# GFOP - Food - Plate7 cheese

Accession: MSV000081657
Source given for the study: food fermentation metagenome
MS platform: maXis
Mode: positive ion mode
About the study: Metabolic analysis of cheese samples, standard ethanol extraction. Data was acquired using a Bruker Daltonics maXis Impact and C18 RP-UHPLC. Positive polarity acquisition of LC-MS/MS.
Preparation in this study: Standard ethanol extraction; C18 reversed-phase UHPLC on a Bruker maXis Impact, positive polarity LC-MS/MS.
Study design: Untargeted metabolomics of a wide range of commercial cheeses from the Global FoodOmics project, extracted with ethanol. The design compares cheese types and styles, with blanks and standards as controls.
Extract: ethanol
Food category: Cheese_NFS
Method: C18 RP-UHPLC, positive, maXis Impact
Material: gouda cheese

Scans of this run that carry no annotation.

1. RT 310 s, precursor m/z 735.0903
Peak m/z	RelativeIntensity
72.083	115
150.060	456
169.137	103
183.152	113
197.131	133
199.110	255
211.148	227
227.105	523
245.131	192
249.131	361
296.201	112
308.203	159
326.176	250
342.186	361
358.216	126
367.221	116
376.231	103
409.249	125
424.755	192
425.255	107
427.275	103
455.272	363
456.278	140
472.297	184
474.290	141
475.231	338
486.276	157
523.821	174
524.326	142
555.337	160
583.332	999
584.336	353
585.337	102
638.358	192
650.398	119
733.435	152

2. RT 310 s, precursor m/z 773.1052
Peak m/z	RelativeIntensity
70.067	215
86.098	166
120.082	201
136.078	257
150.060	401
155.121	134
169.134	119
183.116	189
183.151	124
197.129	125
199.111	435
200.143	921
217.137	215
227.106	778
228.137	242
235.148	158
245.131	300
249.131	328
308.200	133
326.176	376
327.177	131
340.167	178
342.185	368
368.709	119
409.251	285
455.271	338
467.281	142
472.301	144
475.225	456
516.820	115
555.337	164
583.333	999
584.336	272
620.349	137
638.363	426
639.360	153

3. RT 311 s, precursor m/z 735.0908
Peak m/z	RelativeIntensity
70.067	142
72.083	116
150.060	366
169.137	120
183.150	154
199.110	259
211.148	232
217.137	149
227.105	655
245.132	173
249.130	322
308.199	118
326.175	167
342.187	457
343.190	110
358.218	131
367.219	146
409.252	121
415.747	131
424.753	176
427.277	196
455.271	418
456.273	134
472.300	246
474.293	115
475.229	286
486.282	157
523.820	165
524.322	113
537.311	111
555.338	200
583.332	999
584.337	395
638.361	192
650.397	129
733.437	171

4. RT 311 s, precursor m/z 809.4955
Peak m/z	RelativeIntensity
217.137	44
245.132	52
279.174	44
342.186	70
376.229	147
473.283	999
474.286	324
475.288	65
638.360	52
751.447	78

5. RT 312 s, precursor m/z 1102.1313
Peak m/z	RelativeIntensity
199.111	61
227.105	316
249.130	81
298.181	43
326.176	349
327.179	57
342.187	87
455.272	103
472.299	62
475.229	999
476.232	222
477.231	75
583.333	388
584.335	133
603.289	84
638.364	49
751.445	119
752.448	46
809.433	63
908.497	53
1046.641	95
1047.646	51
1057.555	383
1058.557	206
1059.559	87

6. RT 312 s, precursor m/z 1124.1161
Peak m/z	RelativeIntensity
197.130	126
199.111	116
200.107	102
227.106	558
249.130	189
296.200	217
308.201	101
326.176	481
327.178	105
340.165	105
342.185	167
409.249	129
427.276	102
455.272	270
472.300	116
475.229	999
476.233	238
537.314	133
555.338	120
583.332	831
584.336	301
620.349	133
638.363	390
639.369	106
682.402	102
728.402	135
809.432	125
908.501	145
909.504	96
1032.624	153
1057.555	420
1058.561	245
1120.609	145
1121.111	197
1121.606	145
1124.114	137

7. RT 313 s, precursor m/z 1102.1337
Peak m/z	RelativeIntensity
199.110	70
227.106	347
228.108	45
249.130	70
298.181	43
326.176	350
327.179	59
342.186	91
355.166	40
455.271	126
472.299	57
475.230	999
476.232	239
477.228	77
555.338	40
583.333	374
584.335	133
585.278	48
603.290	99
638.361	54
751.446	111
752.448	46
809.430	54
908.499	56
1046.639	92
1047.641	51
1057.554	351
1058.556	211
1059.556	82

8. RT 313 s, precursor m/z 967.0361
Peak m/z	RelativeIntensity
86.097	316
136.077	520
169.136	401
183.152	199
197.133	377
199.110	235
211.147	199
217.137	287
227.105	673
231.175	430
235.146	260
245.133	264
249.131	249
263.143	210
292.133	251
299.211	310
326.176	538
340.165	229
342.185	387
409.252	242
427.279	231
455.274	480
475.228	999
476.233	303
537.312	221
583.332	974
584.335	409
620.347	215
638.362	315
700.371	206
798.435	229
798.934	207
872.470	214
888.483	259
928.513	271
929.013	286

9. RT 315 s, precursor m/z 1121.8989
Peak m/z	RelativeIntensity
86.098	378
120.082	571
136.077	494
169.135	621
185.167	446
197.131	821
211.147	310
213.162	579
231.174	744
258.112	501
292.132	483
310.216	906
354.219	288
421.178	647
441.313	887
475.229	312
615.881	360
730.962	999
731.463	815
731.971	329
743.755	476
744.092	536
744.424	374
793.113	338
830.475	307
830.808	455
831.141	349
868.504	430
1008.224	334
1008.558	563
1008.894	611
1009.224	457
1009.563	269
1094.684	604
1095.696	374
1115.633	278

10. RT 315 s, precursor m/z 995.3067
Peak m/z	RelativeIntensity
136.077	156
150.061	124
169.135	148
185.167	164
197.132	197
199.110	202
213.162	335
227.106	733
245.132	121
249.130	273
296.201	249
308.203	159
326.176	485
340.166	177
342.186	241
376.229	147
391.240	124
409.250	185
453.254	124
455.272	338
472.299	165
475.228	999
476.232	244
537.310	172
555.339	124
583.331	950
584.335	298
620.352	187
638.362	390
639.364	132
809.429	166
908.502	231
933.555	124
944.520	260
945.024	269
945.523	164

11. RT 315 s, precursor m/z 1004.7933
Peak m/z	RelativeIntensity
136.078	719
185.166	657
197.131	119
213.163	999
214.165	109
217.136	253
226.122	177
227.106	302
245.129	262
308.202	133
326.177	164
340.166	364
342.184	107
376.230	437
408.202	104
409.249	134
453.253	256
455.270	113
475.227	461
476.232	115
537.311	124
583.328	168
612.828	120
620.353	110
638.360	205
709.713	258
710.047	228
710.383	143
816.441	117
838.445	112
838.945	131
944.517	158
945.022	163
945.528	146
951.748	107
1004.795	145

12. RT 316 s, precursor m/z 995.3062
Peak m/z	RelativeIntensity
136.078	225
150.061	135
169.136	128
185.167	201
197.132	219
199.110	211
213.163	350
227.106	748
249.128	295
296.200	311
308.201	181
326.176	487
340.166	144
342.187	271
376.228	171
395.271	130
409.249	147
453.251	137
455.270	334
472.300	160
475.229	935
476.230	224
537.308	213
555.338	156
583.331	999
584.337	357
620.349	202
638.359	480
639.363	195
809.432	180
908.499	193
933.551	167
944.522	198
945.020	226
945.525	132
977.595	140

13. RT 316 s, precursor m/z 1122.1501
Peak m/z	RelativeIntensity
120.081	651
136.077	619
169.135	939
185.168	597
197.131	654
211.147	428
213.162	690
231.174	985
258.112	491
292.134	466
310.217	924
409.288	311
421.176	575
441.312	864
615.880	341
616.379	321
720.414	301
730.962	999
731.464	891
731.966	323
743.755	392
744.087	540
744.423	340
830.471	330
830.814	383
831.135	423
898.557	296
1008.219	362
1008.556	597
1008.895	562
1009.221	289
1009.560	312
1094.686	574
1095.692	315
1115.134	328
1115.634	308

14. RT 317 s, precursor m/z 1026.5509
Peak m/z	RelativeIntensity
136.078	158
169.135	54
173.131	272
197.131	63
201.126	868
202.128	82
217.135	102
226.121	57
227.106	122
235.147	77
245.131	104
249.132	54
296.202	70
300.196	999
301.198	110
308.201	76
326.178	93
340.165	163
409.248	53
435.265	82
453.254	101
455.274	66
463.261	197
464.270	61
475.228	301
476.228	101
540.272	59
583.333	86
638.363	80
700.869	54
710.046	88
710.380	63
860.459	63
988.034	68
988.542	86
1026.556	77

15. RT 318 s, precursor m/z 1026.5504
Peak m/z	RelativeIntensity
86.097	94
136.075	258
173.130	411
197.132	178
201.126	837
202.128	105
211.146	89
217.135	136
226.123	93
227.107	164
231.173	95
258.110	91
300.194	999
301.200	189
308.203	93
310.215	83
326.177	129
340.166	125
421.172	87
435.267	110
441.314	141
453.249	115
455.269	82
463.262	173
475.227	316
480.252	135
536.794	167
537.292	153
583.332	134
593.331	111
593.844	85
709.709	107
730.964	98
803.417	107
803.919	151
1026.553	84

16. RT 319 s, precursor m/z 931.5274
Peak m/z	RelativeIntensity
86.098	416
120.081	375
136.077	609
143.119	958
169.135	355
171.115	489
183.152	322
197.131	446
211.145	305
231.173	999
233.131	714
245.116	486
258.111	266
261.126	453
292.133	441
421.178	443
441.312	470
613.809	435
614.312	273
616.384	262
649.331	810
649.829	561
722.860	513
723.365	442
730.962	467
731.468	254
734.383	319
734.882	344
779.410	575
779.905	384
807.920	294
835.950	402
836.454	400
864.465	366
864.961	389
921.526	331

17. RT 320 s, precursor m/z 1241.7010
Peak m/z	RelativeIntensity
143.119	318
211.146	322
231.172	357
245.116	419
292.133	371
421.175	341
441.314	999
583.331	384
649.329	688
649.829	330
722.866	389
730.961	853
731.464	606
734.383	809
734.886	469
779.406	460
779.904	341
807.918	692
808.417	592
808.923	303
864.460	948
864.962	732
865.464	389
921.003	643
921.506	825
922.006	388
1002.538	314
1003.036	332
1094.683	425
1095.684	305
1131.089	779
1131.594	890
1132.092	560
1151.710	821
1152.714	589
1241.704	657

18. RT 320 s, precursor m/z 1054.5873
Peak m/z	RelativeIntensity
86.099	295
120.082	915
136.077	522
169.136	342
197.131	358
231.173	723
258.110	318
269.111	688
380.178	456
380.681	295
397.169	508
441.315	440
471.247	328
485.250	999
485.749	550
526.276	302
533.769	429
534.279	344
623.820	470
624.324	350
632.823	522
633.329	295
673.353	570
682.360	849
682.857	647
683.362	371
731.466	531
747.880	893
748.382	723
748.884	400
759.347	352
821.414	726
821.913	681
822.419	500
969.489	716
970.485	461

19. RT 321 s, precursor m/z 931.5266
Peak m/z	RelativeIntensity
70.067	220
86.099	500
136.077	551
143.119	783
169.136	389
171.114	526
183.152	250
197.132	362
211.147	336
231.173	999
233.133	523
245.116	203
258.109	283
261.127	532
292.133	387
310.217	210
405.220	196
421.176	288
441.313	329
613.812	406
614.314	303
615.881	318
649.331	738
649.833	445
722.864	422
723.365	246
734.384	316
734.887	295
779.405	425
779.908	443
780.406	206
808.417	201
835.950	277
836.454	270
864.460	206
864.968	255

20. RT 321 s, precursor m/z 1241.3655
Peak m/z	RelativeIntensity
231.174	353
245.118	335
261.126	309
421.175	308
441.313	999
475.229	549
583.335	678
613.812	356
649.331	558
649.836	549
722.867	360
723.363	385
730.964	734
731.468	650
734.381	609
734.885	408
779.407	466
779.914	331
807.918	639
808.422	604
836.455	310
864.462	825
864.959	631
865.462	476
921.007	687
921.508	597
922.012	347
1003.037	391
1094.683	363
1095.696	307
1131.093	716
1131.592	887
1132.092	511
1151.706	747
1152.719	662
1241.364	317

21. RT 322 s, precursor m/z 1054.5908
Peak m/z	RelativeIntensity
86.097	252
120.082	628
136.077	421
169.135	382
183.153	294
226.122	260
231.174	487
269.110	427
380.177	457
395.239	268
397.173	418
441.315	370
471.249	302
485.247	683
485.749	504
486.247	251
533.772	364
615.879	253
623.819	389
632.825	406
673.358	470
674.350	294
682.362	708
682.862	881
730.958	375
731.463	299
747.879	999
748.387	700
748.884	351
759.351	355
821.415	800
821.914	665
822.422	370
822.918	264
969.484	452
970.489	351

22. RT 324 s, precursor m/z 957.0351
Peak m/z	RelativeIntensity
150.060	175
197.130	200
217.138	162
226.122	327
227.106	589
235.144	146
245.133	180
249.129	320
263.142	205
296.202	187
298.180	155
312.173	148
326.175	377
327.179	148
340.166	768
342.189	234
365.224	203
425.257	143
453.250	321
455.273	247
475.228	999
476.233	179
507.266	169
537.310	195
583.332	741
584.334	298
609.352	201
610.352	139
638.357	368
809.429	192
834.484	147
867.977	229
868.477	205
871.484	228
908.503	227
933.558	267

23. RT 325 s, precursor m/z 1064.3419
Peak m/z	RelativeIntensity
197.131	139
199.110	195
226.119	154
227.106	555
230.118	167
249.129	248
296.202	228
317.146	172
326.176	489
340.166	251
342.189	239
365.220	151
394.216	128
412.230	215
430.232	147
453.251	345
455.271	206
456.266	130
475.229	999
476.227	218
529.306	456
583.333	831
584.333	199
638.361	433
639.359	142
692.374	321
693.383	135
809.434	132
834.483	141
908.497	279
909.512	135
936.491	146
1032.635	306
1033.628	224
1057.547	382
1058.555	309

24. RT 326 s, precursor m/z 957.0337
Peak m/z	RelativeIntensity
150.061	241
197.132	202
199.110	183
226.122	209
227.105	925
245.131	287
249.129	323
263.140	314
296.202	240
326.174	592
337.228	181
340.166	892
342.184	386
360.195	165
365.226	267
453.252	347
454.253	168
455.272	331
472.300	200
475.230	999
476.231	196
507.264	198
537.312	205
583.333	851
584.333	339
609.347	182
610.361	176
638.357	435
809.436	228
834.480	198
867.980	222
868.471	249
871.485	216
872.489	199
908.494	259
933.548	309

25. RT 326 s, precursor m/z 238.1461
Peak m/z	RelativeIntensity
109.064	51
136.114	233
137.097	69
148.077	162
150.129	79
178.124	999
179.128	115
238.149	138

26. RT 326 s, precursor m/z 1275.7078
Peak m/z	RelativeIntensity
199.110	97
227.105	295
249.130	92
296.200	65
308.200	83
326.175	333
327.179	69
340.165	92
342.186	86
365.223	75
395.271	75
409.250	119
453.253	64
455.270	175
475.229	999
476.232	244
477.230	81
537.311	66
583.331	624
584.334	234
603.288	96
620.347	63
638.361	234
639.360	93
682.403	71
809.429	67
867.976	101
868.474	105
871.484	114
908.499	62
933.551	73
1032.625	219
1033.630	131
1057.552	360
1058.557	215
1059.559	97

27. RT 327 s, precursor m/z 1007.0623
Peak m/z	RelativeIntensity
150.061	183
197.129	130
199.111	210
201.126	317
226.122	171
227.106	741
249.129	250
296.201	160
300.196	517
326.175	493
340.167	510
342.185	257
365.226	166
409.248	126
453.252	366
454.250	130
455.273	354
463.263	280
472.298	126
475.230	999
476.231	264
537.312	123
555.337	127
583.332	870
584.334	348
609.348	172
638.358	405
639.361	122
707.384	141
809.428	200
834.484	132
908.498	196
933.550	248
968.037	191
968.536	239
969.038	160

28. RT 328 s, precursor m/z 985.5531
Peak m/z	RelativeIntensity
136.077	133
150.060	204
197.130	141
199.109	213
213.163	190
226.121	260
227.105	732
249.129	266
281.127	128
296.200	155
308.201	118
326.175	487
340.166	520
342.183	206
365.223	193
376.229	158
409.249	122
425.257	118
453.251	356
455.273	357
472.302	142
475.227	999
476.234	209
537.310	125
583.332	884
584.335	322
620.352	227
638.359	346
809.437	143
834.479	122
908.501	191
909.498	141
924.516	226
925.017	161
925.525	119
933.549	212

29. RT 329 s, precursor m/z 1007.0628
Peak m/z	RelativeIntensity
150.060	147
197.130	131
199.111	178
201.126	267
226.122	214
227.105	615
249.130	306
296.199	175
300.195	541
326.174	439
337.226	128
340.166	450
342.185	248
365.223	143
425.258	117
453.252	363
455.270	290
463.261	253
475.228	999
476.232	232
537.310	134
555.338	130
583.331	813
584.337	278
609.348	118
638.357	314
639.362	129
707.384	145
809.427	193
834.484	123
864.469	112
908.502	219
933.551	208
968.038	181
968.534	212
969.038	117

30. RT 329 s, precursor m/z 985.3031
Peak m/z	RelativeIntensity
199.109	234
213.162	258
217.135	156
226.121	324
227.105	605
245.132	154
249.128	273
296.203	119
308.200	147
312.170	135
326.175	544
340.167	635
341.171	122
342.186	192
365.226	182
376.228	245
409.252	126
453.252	390
454.251	133
455.271	388
475.228	999
476.231	183
537.305	124
555.336	150
583.332	897
584.337	268
609.347	194
620.351	246
638.361	334
639.355	124
809.430	160
834.476	152
908.497	171
924.516	222
925.019	154
933.557	171

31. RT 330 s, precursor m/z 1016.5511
Peak m/z	RelativeIntensity
136.078	149
150.061	167
173.130	216
199.109	205
201.127	428
226.120	175
227.105	469
249.127	172
296.200	145
298.180	124
299.138	98
300.196	999
326.173	257
337.229	99
340.165	414
342.185	118
365.223	168
425.255	99
435.266	88
453.248	191
455.276	98
463.265	299
472.296	104
475.229	629
476.228	145
537.303	95
540.768	101
560.317	88
583.331	352
584.325	105
609.346	155
638.357	130
707.386	145
860.457	89
860.806	88
968.536	102

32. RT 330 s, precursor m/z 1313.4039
Peak m/z	RelativeIntensity
227.105	294
249.128	62
296.200	60
326.175	312
327.178	53
340.165	128
342.186	75
395.270	75
409.247	109
453.252	91
455.271	161
475.228	999
476.231	289
477.228	83
537.307	54
555.346	59
583.332	611
584.334	203
603.287	102
609.351	71
620.349	136
638.359	198
639.360	90
682.402	77
924.517	117
925.019	104
925.521	77
933.550	75
984.573	118
985.574	68
1032.621	221
1033.624	167
1034.624	69
1057.553	405
1058.557	243
1059.558	82

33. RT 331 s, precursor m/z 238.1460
Peak m/z	RelativeIntensity
109.066	81
121.090	41
136.114	236
137.098	45
148.077	175
149.082	46
150.128	67
178.125	999
179.127	82
238.145	113

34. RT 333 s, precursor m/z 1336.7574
Peak m/z	RelativeIntensity
197.131	70
199.109	69
227.106	273
296.200	81
298.181	71
300.195	160
326.176	322
340.168	113
342.187	129
409.253	71
453.254	78
455.273	173
456.272	70
457.271	999
458.273	264
475.227	96
555.335	79
583.332	684
584.334	239
585.333	169
609.347	105
638.357	260
639.361	70
707.383	107
908.493	81
933.552	86
968.038	106
968.545	81
969.036	70
1032.617	216
1033.622	119
1039.597	348
1040.597	196
1041.606	97
1071.598	136
1072.603	83

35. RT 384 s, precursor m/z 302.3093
Peak m/z	RelativeIntensity
88.075	50
194.948	52
284.302	127
302.310	999

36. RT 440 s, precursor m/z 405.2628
Peak m/z	RelativeIntensity
283.265	152
284.260	31
405.264	999

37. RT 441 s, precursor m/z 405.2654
Peak m/z	RelativeIntensity
283.267	255
284.272	54
293.139	49
405.265	999

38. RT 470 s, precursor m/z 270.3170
Peak m/z	RelativeIntensity
71.086	46
85.101	146
270.317	999

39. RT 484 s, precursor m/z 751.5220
Peak m/z	RelativeIntensity
247.206	96
273.219	46
751.523	999

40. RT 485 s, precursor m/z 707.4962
Peak m/z	RelativeIntensity
73.030	34
291.231	39
707.493	999
